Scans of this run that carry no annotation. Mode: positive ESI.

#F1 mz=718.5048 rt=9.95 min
MZ <- c(87.0429, 213.0970, 311.2922, 380.2517, 387.2553, 390.2555, 403.2202, 487.3318, 505.8426, 580.7072, 615.2203, 707.2385, 714.1329, 715.6097, 716.4973, 716.5276, 716.9963, 718.5033)
ab <- c(0.17, 0.16, 0.17, 0.15, 0.15, 0.19, 0.14, 0.15, 0.15, 0.16, 0.16, 0.18, 0.17, 0.25, 0.21, 0.21, 0.26, 1.00)

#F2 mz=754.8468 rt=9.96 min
MZ <- c(201.1298, 301.1737, 321.2456, 335.2248, 387.2263, 387.8920, 455.1678, 469.2960, 471.3439, 509.4060, 751.4470, 751.5151, 751.8454, 752.5364, 752.9637, 753.0212, 753.2689, 754.8519)
ab <- c(0.11, 0.13, 0.09, 0.11, 0.12, 0.09, 0.10, 0.12, 0.09, 0.09, 0.09, 0.19, 0.10, 0.12, 0.15, 0.35, 1.00, 0.14)

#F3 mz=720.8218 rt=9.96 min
MZ <- c(201.1279, 205.2002, 273.1837, 273.9738, 438.2926, 576.3828, 584.3943, 653.9357, 663.4725, 664.4500, 670.2693, 685.4496, 694.1727, 717.4842, 717.5191, 718.5054, 719.0050, 720.8229)
ab <- c(0.08, 0.09, 0.08, 0.12, 0.11, 0.08, 0.09, 0.07, 0.11, 0.07, 0.11, 0.13, 0.11, 0.10, 0.08, 1.00, 0.91, 0.91)

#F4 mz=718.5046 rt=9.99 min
MZ <- c(80.9472, 113.0713, 117.0917, 184.9904, 214.0097, 225.1519, 318.2068, 329.1916, 378.2387, 383.1324, 386.3202, 663.6863, 708.0002, 715.5231, 715.6052, 715.7960, 716.5248, 718.5018)
ab <- c(0.07, 0.07, 0.07, 0.07, 0.07, 0.09, 0.09, 0.10, 0.11, 0.11, 0.12, 0.09, 0.08, 0.13, 0.08, 0.10, 0.12, 1.00)

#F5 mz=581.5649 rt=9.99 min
MZ <- c(177.1025, 221.0754, 282.2775, 283.2700, 313.1994, 325.3253, 326.3030, 327.3145, 343.3301, 344.3381, 397.1839, 563.5522, 564.5574, 578.5486, 579.2719, 579.4272, 579.4970, 581.5627)
ab <- c(0.07, 0.06, 1.00, 0.09, 0.07, 0.42, 0.26, 0.10, 0.54, 0.09, 0.06, 0.10, 0.10, 0.07, 0.06, 0.08, 0.07, 0.67)

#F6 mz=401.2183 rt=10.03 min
MZ <- c(115.9648, 148.9628, 325.1497, 352.6799, 353.6810, 357.9969, 360.1997, 360.7020, 361.1954, 373.9735, 378.0004, 389.7048, 399.3072)
ab <- c(0.04, 0.04, 0.04, 0.28, 0.08, 0.05, 0.09, 0.05, 0.06, 0.04, 0.09, 0.07, 1.00)

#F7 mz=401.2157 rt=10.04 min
MZ <- c(352.6747, 353.1816, 353.6812, 354.1467, 354.1768, 357.9982, 367.9994, 377.0015, 378.0015, 379.0036, 387.0043, 387.9964, 389.7065, 399.3074)
ab <- c(0.15, 0.13, 0.10, 0.05, 0.07, 0.04, 0.10, 0.08, 0.25, 0.05, 0.07, 0.04, 0.07, 1.00)

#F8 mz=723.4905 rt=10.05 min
MZ <- c(439.2061, 495.2677, 551.3227, 607.3936, 663.4535, 664.4595, 685.4357, 686.4386, 687.4348, 720.8238, 721.1564, 721.4922)
ab <- c(0.05, 0.06, 0.04, 0.07, 0.16, 0.06, 1.00, 0.25, 0.06, 0.07, 0.07, 0.08)

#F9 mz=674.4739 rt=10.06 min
MZ <- c(75.0620, 95.0768, 166.1276, 190.9152, 217.1139, 221.1324, 286.8574, 311.2946, 312.3122, 572.8731, 595.4000, 603.5472, 604.5485, 618.8893, 650.4249, 672.0145, 672.5252, 674.4750)
ab <- c(0.06, 0.05, 0.05, 0.07, 0.05, 0.05, 0.05, 0.06, 0.06, 0.05, 0.05, 0.10, 0.07, 0.07, 0.05, 0.06, 0.05, 1.00)

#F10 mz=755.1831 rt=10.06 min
MZ <- c(247.8364, 273.1846, 279.1231, 315.1931, 402.7850, 410.2685, 486.3385, 511.9970, 527.3873, 546.3423, 641.4508, 662.4477, 685.4324, 753.0117, 753.2692, 753.5251, 753.5824, 755.1791)
ab <- c(0.10, 0.08, 0.09, 0.08, 0.08, 0.08, 0.11, 0.10, 0.09, 0.09, 0.10, 0.08, 0.09, 0.26, 0.46, 0.56, 0.14, 1.00)

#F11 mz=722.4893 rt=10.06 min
MZ <- c(439.1967, 495.2709, 551.3206, 552.3372, 607.3939, 663.4439, 664.4601, 685.4368, 686.4405, 719.0047, 719.5118, 720.8257)
ab <- c(0.06, 0.09, 0.09, 0.05, 0.06, 0.09, 0.08, 1.00, 0.29, 0.07, 0.06, 0.14)

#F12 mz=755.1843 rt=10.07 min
MZ <- c(264.1732, 307.2079, 351.2293, 441.3064, 505.4208, 612.6722, 685.4312, 686.4484, 691.4178, 725.0030, 750.2170, 751.5113, 752.4908, 752.5333, 753.0135, 753.2625, 753.5245, 755.1785)
ab <- c(0.12, 0.11, 0.15, 0.11, 0.13, 0.15, 0.29, 0.11, 0.13, 0.11, 0.11, 0.11, 0.13, 0.19, 0.97, 0.99, 0.54, 1.00)

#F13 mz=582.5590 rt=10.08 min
MZ <- c(123.0370, 282.2810, 283.2750, 284.2693, 299.1289, 325.3274, 326.3059, 327.3049, 343.2832, 343.3317, 344.3322, 556.3309, 563.5431, 564.5450, 579.2313, 579.3519, 579.9153, 582.5633)
ab <- c(0.04, 1.00, 0.13, 0.05, 0.04, 0.23, 0.14, 0.07, 0.06, 0.54, 0.10, 0.07, 0.10, 0.05, 0.04, 0.06, 0.09, 0.22)

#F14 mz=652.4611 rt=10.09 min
MZ <- c(117.0950, 156.9875, 223.0876, 242.8492, 270.9716, 309.1706, 310.1394, 311.2918, 355.2862, 476.7642, 481.0898, 509.2206, 551.2673, 631.9443, 635.4316, 649.9105, 650.9351, 652.4624)
ab <- c(0.06, 0.06, 0.05, 0.05, 0.05, 0.05, 0.05, 0.06, 0.06, 0.05, 0.06, 0.05, 0.07, 0.05, 0.05, 0.06, 0.09, 1.00)

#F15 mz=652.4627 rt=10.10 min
MZ <- c(206.0935, 261.1328, 262.1910, 273.1906, 321.8542, 325.2545, 340.2993, 402.1619, 497.0103, 558.0310, 587.1942, 607.4974, 609.0139, 620.3115, 649.4598, 650.4485, 650.4964, 652.4622)
ab <- c(0.09, 0.10, 0.08, 0.07, 0.09, 0.08, 0.07, 0.07, 0.07, 0.08, 0.08, 0.07, 0.08, 0.07, 0.10, 0.11, 0.13, 1.00)

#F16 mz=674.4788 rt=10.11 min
MZ <- c(80.9484, 139.1109, 286.8890, 295.1328, 311.2826, 340.8942, 344.7172, 367.1725, 369.2478, 495.2795, 496.3278, 603.5475, 604.5519, 661.4400, 671.9712, 672.0286, 672.9655, 674.4761)
ab <- c(0.06, 0.08, 0.07, 0.07, 0.14, 0.07, 0.08, 0.08, 0.08, 0.06, 0.06, 0.14, 0.11, 0.06, 0.07, 0.08, 0.08, 1.00)

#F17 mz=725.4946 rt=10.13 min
MZ <- c(441.3182, 495.2708, 663.4440, 664.4579, 685.4366, 686.4420, 687.4436, 721.8289, 723.4998, 725.4909)
ab <- c(0.05, 0.06, 0.04, 0.07, 1.00, 0.48, 0.11, 0.06, 0.06, 0.27)

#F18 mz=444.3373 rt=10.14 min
MZ <- c(173.0741, 191.0604, 217.0438, 247.0939, 267.1191, 276.0519, 285.9568, 286.9918, 306.1871, 310.1202, 317.0359, 352.6813, 360.1919, 383.0883, 399.2214, 442.3156, 442.3559, 444.3318)
ab <- c(0.19, 0.24, 0.26, 0.22, 0.23, 0.24, 0.23, 0.23, 0.21, 0.30, 0.21, 0.46, 0.26, 0.31, 0.21, 0.92, 0.21, 1.00)

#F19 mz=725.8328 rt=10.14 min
MZ <- c(117.0910, 261.1242, 316.9765, 361.0584, 495.2693, 607.3981, 642.0062, 663.4595, 664.4169, 685.4401, 686.4390, 687.4364, 696.9600, 723.2991, 723.4163, 725.8307)
ab <- c(0.04, 0.04, 0.04, 0.04, 0.05, 0.04, 0.05, 0.06, 0.05, 1.00, 0.55, 0.11, 0.04, 0.07, 0.05, 0.39)

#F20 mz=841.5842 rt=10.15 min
MZ <- c(206.1396, 217.1007, 228.9824, 419.3046, 441.2859, 554.3508, 595.3541, 737.7119, 754.0489, 762.5233, 778.0382, 795.9857, 837.8920, 838.2449, 838.6277, 839.2662, 839.5910, 840.0734)
ab <- c(0.71, 0.42, 0.40, 0.39, 0.54, 0.46, 0.39, 0.58, 0.42, 0.40, 0.42, 0.44, 1.00, 0.56, 0.51, 0.43, 0.47, 0.90)

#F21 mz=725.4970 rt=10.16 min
MZ <- c(281.2736, 305.8746, 308.2092, 383.1480, 401.2392, 495.2654, 564.3718, 663.4520, 681.0167, 685.4375, 685.5023, 686.3959, 686.4462, 687.4409, 700.8749, 721.8291, 722.9823, 725.4894)
ab <- c(0.09, 0.06, 0.10, 0.08, 0.07, 0.07, 0.08, 0.08, 0.06, 1.00, 0.09, 0.06, 0.44, 0.08, 0.06, 0.07, 0.06, 0.41)

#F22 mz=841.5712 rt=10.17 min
MZ <- c(155.0524, 177.1169, 178.1318, 217.1118, 269.0128, 273.1833, 619.3889, 673.1638, 796.5486, 797.3119, 826.8018, 837.5874, 838.2580, 838.5972, 839.5627, 839.6439, 839.9203, 841.5801)
ab <- c(0.10, 0.10, 0.09, 0.10, 0.12, 0.13, 0.12, 0.10, 0.16, 0.16, 0.10, 0.10, 0.18, 0.12, 0.10, 0.12, 0.10, 1.00)

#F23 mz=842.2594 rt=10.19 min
MZ <- c(122.9304, 233.1744, 303.0173, 380.2493, 402.2741, 504.3278, 545.3907, 706.4689, 754.1104, 782.2769, 789.8834, 796.8026, 803.2810, 804.2083, 838.6021, 839.2282, 840.5927, 842.2480)
ab <- c(0.12, 0.12, 0.09, 0.19, 0.11, 0.10, 0.11, 0.09, 0.10, 0.14, 0.11, 0.12, 0.11, 0.11, 0.10, 0.10, 0.33, 1.00)

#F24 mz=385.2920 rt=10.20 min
MZ <- c(80.9490, 82.9457, 119.9544, 147.1189, 163.9644, 178.9003, 216.9144, 273.0199, 277.1096, 287.2030, 295.0987, 325.0885, 348.9552, 383.1503, 383.1915, 383.2777, 383.3152, 385.2918)
ab <- c(0.04, 0.04, 0.04, 0.03, 0.04, 0.03, 0.03, 0.04, 0.04, 0.04, 0.07, 0.06, 0.05, 0.05, 0.04, 0.09, 0.11, 1.00)

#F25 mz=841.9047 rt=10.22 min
MZ <- c(88.0517, 131.0720, 173.0977, 217.1073, 267.1761, 273.1768, 495.3203, 592.8898, 733.5479, 753.7707, 760.8426, 797.0511, 797.3083, 838.2200, 839.5968, 839.9093, 840.3303, 841.9131)
ab <- c(0.08, 0.08, 0.07, 0.09, 0.09, 0.07, 0.08, 0.07, 0.08, 0.07, 0.08, 0.19, 0.13, 0.11, 0.08, 0.07, 0.19, 1.00)

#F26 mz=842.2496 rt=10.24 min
MZ <- c(117.0894, 186.9990, 215.1441, 273.1888, 314.1824, 677.4246, 718.2340, 737.4842, 788.8689, 789.1988, 815.6068, 836.7951, 838.2359, 839.6251, 839.9510, 840.0605, 840.3234, 842.2505)
ab <- c(0.12, 0.13, 0.14, 0.16, 0.11, 0.16, 0.11, 0.17, 0.18, 0.30, 0.11, 0.11, 0.16, 0.14, 0.14, 0.15, 0.23, 1.00)

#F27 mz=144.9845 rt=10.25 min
MZ <- c(121.9660, 123.9660, 131.9610, 144.9817)
ab <- c(1.00, 0.06, 0.14, 0.33)

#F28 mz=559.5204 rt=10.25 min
MZ <- c(135.0030, 178.9032, 219.0999, 225.0290, 251.1269, 282.2713, 391.0330, 391.2140, 423.2030, 476.0371, 497.2656, 511.9808, 512.4630, 518.9501, 519.0333, 557.1507, 557.4940, 559.5165)
ab <- c(0.05, 0.07, 0.07, 0.05, 0.05, 0.06, 0.06, 0.07, 0.08, 0.06, 0.05, 0.07, 0.06, 0.06, 0.06, 0.05, 0.05, 1.00)

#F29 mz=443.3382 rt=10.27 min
MZ <- c(116.9597, 132.9794, 135.0006, 144.9247, 144.9854, 147.0025, 186.9974, 203.0417, 209.0808, 225.0671, 260.9237, 293.1312, 306.9453, 314.1967, 390.7129, 423.2374, 441.3279, 443.3373)
ab <- c(0.05, 0.04, 0.04, 0.04, 0.05, 0.04, 0.04, 0.06, 0.06, 0.04, 0.04, 0.06, 0.05, 0.06, 0.06, 0.04, 0.13, 1.00)

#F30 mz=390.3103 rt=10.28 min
MZ <- c(80.9485, 150.0983, 198.9900, 203.0407, 225.1059, 257.0303, 259.1221, 264.1930, 289.0826, 309.2241, 321.1410, 388.3000, 390.3091)
ab <- c(0.09, 0.07, 0.06, 0.05, 0.05, 0.06, 0.08, 0.09, 0.06, 0.05, 0.06, 0.06, 1.00)

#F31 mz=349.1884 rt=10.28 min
MZ <- c(99.0462, 167.9813, 170.0891, 179.1095, 217.0740, 232.9840, 302.0049, 331.1833, 333.1708, 343.9886, 347.1384, 347.1687, 349.1856)
ab <- c(0.04, 0.03, 0.04, 0.04, 0.03, 0.03, 0.03, 0.03, 0.03, 0.04, 0.03, 0.10, 1.00)

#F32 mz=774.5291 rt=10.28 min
MZ <- c(87.0447, 117.0912, 293.7080, 293.9453, 335.2228, 337.2227, 371.2348, 438.2852, 564.3890, 573.5381, 610.9615, 687.1996, 718.8194, 757.5123, 770.6286, 771.6130, 772.8788, 774.5244)
ab <- c(0.25, 0.32, 0.23, 0.27, 0.23, 0.24, 0.26, 0.21, 0.21, 0.23, 0.22, 0.28, 0.23, 0.29, 0.22, 0.37, 0.22, 1.00)

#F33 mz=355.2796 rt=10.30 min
MZ <- c(80.9498, 90.9780, 123.0407, 154.9963, 226.9470, 227.1295, 242.8470, 264.1317, 309.2657, 337.2053, 353.1895, 353.2582, 353.3544, 355.2829)
ab <- c(0.07, 0.06, 0.05, 0.05, 0.04, 0.06, 0.07, 0.06, 0.08, 0.04, 0.04, 0.04, 0.12, 1.00)

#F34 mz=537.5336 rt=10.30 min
MZ <- c(96.9237, 247.0179, 281.2955, 282.2798, 283.2826, 299.3063, 300.3120, 311.1469, 324.3310, 367.9674, 368.9538, 489.8018, 495.0057, 534.2581, 534.4019, 535.2761, 535.4128, 537.5416)
ab <- c(0.07, 0.06, 0.21, 0.83, 0.40, 0.33, 0.12, 0.07, 0.06, 0.06, 0.06, 0.08, 0.07, 0.06, 0.07, 0.07, 0.09, 1.00)

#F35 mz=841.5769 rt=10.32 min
MZ <- c(189.0117, 415.2750, 560.3854, 737.1437, 796.8126, 812.6957, 816.8686, 834.8724, 837.5638, 837.8954, 838.2132, 838.5641, 838.8578, 839.1117, 839.3822, 839.5696, 839.9381, 841.5779)
ab <- c(0.09, 0.14, 0.12, 0.11, 0.10, 0.11, 0.11, 0.09, 0.42, 0.24, 0.14, 0.12, 0.09, 0.11, 0.13, 0.15, 0.12, 1.00)

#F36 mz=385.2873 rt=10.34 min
MZ <- c(80.9494, 115.9624, 121.0956, 123.0423, 217.0476, 217.0845, 245.1782, 279.0943, 280.1978, 289.1181, 305.0281, 311.1381, 315.0231, 320.1072, 323.1036, 326.1663, 383.1768, 383.2815)
ab <- c(0.41, 0.29, 0.54, 0.32, 0.29, 0.47, 0.37, 0.44, 0.37, 0.42, 0.34, 0.41, 0.36, 0.49, 0.37, 0.37, 0.37, 1.00)

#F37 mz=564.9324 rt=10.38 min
MZ <- c(195.0713, 237.1101, 281.2949, 282.2745, 327.0713, 327.1402, 347.2223, 368.7932, 391.3214, 527.7074, 553.1201, 561.5289, 562.4202, 562.4974, 562.5635, 563.3003, 563.3777, 564.9304)
ab <- c(0.06, 0.06, 0.09, 0.06, 0.08, 0.09, 0.06, 0.07, 0.07, 0.11, 0.09, 0.24, 0.07, 0.08, 0.14, 0.07, 0.15, 1.00)

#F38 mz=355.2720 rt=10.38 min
MZ <- c(135.0054, 166.0977, 187.0321, 190.9059, 255.9998, 264.1658, 291.1519, 353.1902, 353.2580, 353.3510)
ab <- c(1.00, 0.50, 0.38, 0.33, 0.69, 0.28, 0.28, 0.91, 0.52, 0.78)

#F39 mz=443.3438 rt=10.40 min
MZ <- c(107.9751, 132.9867, 173.0783, 175.1211, 181.0899, 196.0521, 219.0659, 235.1275, 307.1636, 311.1611, 352.6919, 359.2504, 370.1834, 381.2555, 429.2016, 441.3152, 441.3516)
ab <- c(0.14, 0.17, 0.15, 0.15, 0.21, 0.17, 0.17, 0.21, 0.27, 0.20, 0.34, 0.12, 0.25, 0.16, 0.12, 1.00, 0.30)

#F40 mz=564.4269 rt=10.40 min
MZ <- c(117.9591, 225.0714, 251.0180, 282.2797, 283.2671, 299.3129, 357.1360, 393.1248, 414.2567, 524.0297, 537.4139, 545.5053, 560.5237, 561.3965, 561.5260, 562.4669, 562.5809, 564.4281)
ab <- c(0.06, 0.08, 0.05, 0.13, 0.10, 0.07, 0.06, 0.05, 0.06, 0.06, 0.06, 0.09, 0.07, 0.09, 0.42, 0.10, 0.11, 1.00)

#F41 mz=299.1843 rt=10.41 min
MZ <- c(80.9482, 162.9994, 172.0946, 176.1266, 253.1704, 253.2005, 258.1811, 258.9801, 267.1668, 282.2752, 283.1709, 284.1818, 293.9941, 299.1840)
ab <- c(0.05, 0.06, 0.05, 0.09, 0.04, 0.09, 0.09, 0.06, 0.06, 0.06, 0.13, 0.05, 0.05, 1.00)

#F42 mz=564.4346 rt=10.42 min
MZ <- c(141.0730, 222.9131, 224.1044, 230.8914, 281.3020, 282.2800, 283.2636, 307.1060, 317.2091, 379.1807, 450.2516, 466.9560, 561.3994, 561.5269, 562.4097, 562.5607, 562.5928, 564.4295)
ab <- c(0.07, 0.06, 0.06, 0.06, 0.11, 0.13, 0.08, 0.06, 0.05, 0.05, 0.07, 0.05, 0.10, 0.51, 0.07, 0.13, 0.08, 1.00)

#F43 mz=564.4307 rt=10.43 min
MZ <- c(132.9701, 173.0753, 230.9810, 275.1230, 308.2874, 330.9790, 355.2836, 386.2585, 407.8836, 457.9240, 495.3887, 498.3697, 518.5329, 561.4005, 561.5181, 562.4018, 562.5636, 564.4263)
ab <- c(0.07, 0.06, 0.07, 0.07, 0.06, 0.06, 0.06, 0.06, 0.07, 0.08, 0.08, 0.06, 0.08, 0.10, 0.51, 0.19, 0.20, 1.00)

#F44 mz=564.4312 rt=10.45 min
MZ <- c(121.0654, 166.1308, 184.8956, 192.1088, 226.9403, 281.2971, 282.2780, 329.0408, 390.3064, 435.1743, 523.6187, 535.4291, 561.3941, 561.5225, 562.4055, 562.5157, 562.5499, 564.4286)
ab <- c(0.04, 0.06, 0.07, 0.04, 0.06, 0.06, 0.05, 0.04, 0.05, 0.05, 0.07, 0.04, 0.10, 0.24, 0.10, 0.05, 0.05, 1.00)

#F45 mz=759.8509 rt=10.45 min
MZ <- c(115.0723, 281.8545, 325.2257, 343.8893, 413.0636, 475.2902, 480.3257, 559.5143, 591.0462, 634.9482, 647.1620, 690.5396, 737.5282, 749.4212, 757.1929, 757.8293, 758.0065, 759.8543)
ab <- c(0.10, 0.08, 0.10, 0.10, 0.08, 0.10, 0.13, 0.10, 0.08, 0.11, 0.11, 0.09, 0.09, 0.08, 0.09, 0.10, 0.17, 1.00)

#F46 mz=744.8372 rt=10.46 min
MZ <- c(215.1449, 248.1603, 267.1385, 267.1786, 380.2527, 473.3091, 503.3357, 531.3539, 610.8504, 612.4122, 641.6326, 677.4394, 725.8234, 740.8531, 741.1604, 741.7548, 743.0518, 744.8366)
ab <- c(0.11, 0.18, 0.12, 0.12, 0.11, 0.13, 0.11, 0.11, 0.10, 0.10, 0.10, 0.10, 0.10, 0.17, 0.10, 0.15, 0.11, 1.00)

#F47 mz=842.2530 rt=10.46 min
MZ <- c(83.0849, 271.1599, 447.2885, 503.3147, 547.0002, 612.4215, 669.4832, 760.1569, 770.6068, 796.8893, 797.0527, 837.9069, 838.2523, 838.5873, 839.5734, 840.0760, 840.5619, 842.2426)
ab <- c(0.06, 0.07, 0.07, 0.09, 0.08, 0.05, 0.06, 0.05, 0.06, 0.07, 0.07, 0.06, 0.09, 0.10, 0.07, 0.17, 0.07, 1.00)

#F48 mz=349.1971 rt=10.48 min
MZ <- c(172.0691, 180.0147, 195.0571, 211.1680, 215.0285, 220.8592, 303.1540, 310.3532, 333.1996, 347.1869, 347.2198, 347.2577)
ab <- c(0.42, 0.68, 0.78, 0.40, 1.00, 0.72, 0.50, 0.75, 0.55, 0.80, 0.60, 0.60)

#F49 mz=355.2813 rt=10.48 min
MZ <- c(121.1026, 181.0794, 197.0802, 217.0791, 221.0788, 235.1272, 295.1445, 315.8730, 353.1377, 353.1919, 353.3535, 355.2798)
ab <- c(0.06, 0.06, 0.07, 0.05, 0.07, 0.05, 0.06, 0.05, 0.08, 0.05, 0.14, 1.00)

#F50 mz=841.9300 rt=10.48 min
MZ <- c(321.9704, 351.7245, 373.2364, 441.2930, 632.5294, 670.4779, 744.8419, 796.5374, 807.9149, 823.5768, 833.2102, 837.9060, 838.2311, 838.4161, 838.5737, 839.2423, 840.2546, 841.9177)
ab <- c(0.06, 0.05, 0.10, 0.06, 0.05, 0.06, 0.05, 0.08, 0.06, 0.06, 0.06, 0.07, 0.16, 0.07, 0.12, 0.06, 0.13, 1.00)

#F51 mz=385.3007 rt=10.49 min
MZ <- c(80.9484, 101.0712, 135.0036, 137.0580, 137.1032, 147.9944, 217.0790, 218.9799, 273.0148, 282.2798, 315.0001, 318.9934, 355.2001, 383.0623, 383.1732, 383.2109, 383.2789, 383.3067)
ab <- c(0.28, 0.33, 0.26, 0.36, 0.29, 0.37, 0.26, 0.28, 0.49, 0.36, 0.28, 0.37, 0.39, 0.28, 0.26, 0.26, 1.00, 0.75)

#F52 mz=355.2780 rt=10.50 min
MZ <- c(179.1113, 182.2006, 199.1234, 214.1086, 268.9591, 291.1126, 292.9827, 309.3255, 311.9889, 312.9402, 312.9879, 353.1934, 353.2552, 353.3556, 355.2810)
ab <- c(0.08, 0.10, 0.05, 0.09, 0.05, 0.05, 0.09, 0.06, 0.09, 0.05, 0.05, 0.09, 0.16, 0.10, 1.00)

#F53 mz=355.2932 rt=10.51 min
MZ <- c(81.0418, 121.0407, 123.0362, 132.9893, 162.1282, 177.0907, 186.9985, 217.1076, 223.0910, 287.1625, 296.1210, 299.0081, 314.9663, 353.2548, 353.3452)
ab <- c(0.67, 0.69, 0.52, 0.60, 0.71, 0.60, 0.50, 0.43, 0.38, 0.60, 0.48, 0.45, 0.43, 0.40, 1.00)
